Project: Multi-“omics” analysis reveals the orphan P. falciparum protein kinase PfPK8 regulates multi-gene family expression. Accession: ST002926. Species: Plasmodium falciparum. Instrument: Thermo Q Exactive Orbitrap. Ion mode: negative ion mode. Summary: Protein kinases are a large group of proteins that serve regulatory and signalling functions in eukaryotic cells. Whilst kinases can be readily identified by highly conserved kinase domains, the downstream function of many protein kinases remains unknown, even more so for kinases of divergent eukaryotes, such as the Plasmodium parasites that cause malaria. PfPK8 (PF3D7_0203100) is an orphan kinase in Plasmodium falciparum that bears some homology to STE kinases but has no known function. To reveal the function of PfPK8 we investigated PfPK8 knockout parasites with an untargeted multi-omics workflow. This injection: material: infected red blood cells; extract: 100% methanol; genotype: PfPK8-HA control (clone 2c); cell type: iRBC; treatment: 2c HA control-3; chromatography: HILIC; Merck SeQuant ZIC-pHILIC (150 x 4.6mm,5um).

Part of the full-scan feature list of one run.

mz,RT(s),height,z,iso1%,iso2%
112.977,7,2.2e5,-,-,-
112.997,8,1.3e5,-,-,-
112.999,12,6.1e4,-,-,-
112.994,16,2.1e5,-,-,-
112.999,24,6.0e4,-,-,-
112.979,26,1.7e5,-,-,-
112.972,28,5.5e4,-,-,-
112.994,33,2.2e5,-,-,-
112.975,33,1.2e5,-,-,-
112.977,41,2.3e5,-,-,-
112.979,44,1.5e5,-,-,-
112.977,48,2.4e5,-,-,-
85.029,49,5.7e4,-,-,-
112.996,52,1.2e5,-,-,-
112.972,53,6.2e4,-,-,-
112.994,56,2.2e5,-,-,-
112.999,56,5.9e4,-,-,-
255.261,63,5.0e4,-,-,-
112.992,67,1.4e5,-,-,-
96.970,75,1.2e5,-,-,-
112.977,81,2.2e5,-,-,-
112.979,82,2.0e5,-,-,-
96.970,88,1.2e5,-,-,-
112.994,89,2.8e5,-,-,-
112.978,96,1.9e5,-,-,-
112.998,101,6.5e4,-,-,-
112.996,103,1.4e5,-,-,-
112.977,107,2.3e5,-,-,-
112.993,110,2.4e5,-,-,-
112.975,111,1.4e5,-,-,-
112.999,112,6.7e4,-,-,-
111.020,117,2.7e5,-,-,-
112.977,122,2.4e5,-,-,-
227.178,122,5.1e4,-,-,-
112.977,126,2.1e5,-,-,-
112.994,130,2.0e5,-,-,-
112.977,137,2.5e5,-,-,-
112.975,148,1.5e5,-,-,-
112.993,151,2.2e5,-,-,-
96.970,151,1.3e5,-,-,-
112.997,154,1.0e5,-,-,-
112.979,155,1.7e5,-,-,-
112.972,158,6.2e4,-,-,-
112.996,169,1.2e5,-,-,-
112.972,170,5.8e4,-,-,-
227.225,171,5.4e4,-,-,-
112.999,175,6.3e4,-,-,-
96.970,183,1.2e5,-,-,-
227.178,184,5.3e4,-,-,-
137.941,187,6.7e4,-,-,-
112.994,195,2.5e5,-,-,-
112.977,199,2.3e5,-,-,-
1033.747,210,1.0e5,1,52,-
1040.796,210,6.4e4,-,-,-
1036.767,210,6.2e4,-,-,-
957.716,210,5.6e4,-,-,-
997.747,210,5.6e4,1,42,-
112.994,211,2.3e5,-,-,-
984.735,211,1.3e5,-,-,-
1038.782,211,7.8e4,-,-,-
85.029,211,6.3e4,-,-,-
1005.715,211,6.1e4,1,57,-
1014.779,211,6.1e4,-,-,-
1008.736,212,9.6e4,-,-,-
332.174,212,6.2e4,-,-,-
85.947,214,1.1e5,-,-,-
85.613,214,1.0e5,-,-,-
86.286,215,7.3e4,-,-,-
817.502,215,1.6e5,-,-,-
729.471,215,9.0e4,-,-,-
731.488,216,2.7e5,-,-,-
88.393,216,2.4e5,-,-,-
461.249,216,1.8e5,-,-,-
489.276,216,1.8e5,-,-,-
88.617,216,1.2e5,-,-,-
88.390,216,8.0e4,-,-,-
88.169,216,5.4e4,-,-,-
791.485,217,2.9e5,-,-,-
85.838,217,2.9e5,-,-,-
763.540,217,1.5e5,-,-,-
86.171,217,6.5e4,-,-,-
475.264,218,1.8e5,-,-,-
85.500,218,1.4e5,-,-,-
459.289,219,3.6e5,-,-,-
460.798,219,2.7e5,-,-,-
717.473,219,1.9e5,-,-,-
446.282,219,1.9e5,-,-,-
755.487,219,1.7e5,-,-,-
85.278,219,1.4e5,-,-,-
458.281,219,1.2e5,-,-,-
87.045,219,1.2e5,-,-,-
85.503,220,4.2e5,-,-,-
86.062,220,3.7e5,-,-,-
819.518,220,3.7e5,1,50,-
765.471,220,3.7e5,-,-,-
741.470,220,2.5e5,-,-,-
723.495,220,2.4e5,-,-,-
85.947,220,2.2e5,-,-,-
85.614,220,1.7e5,-,-,-
737.495,220,1.7e5,-,-,-
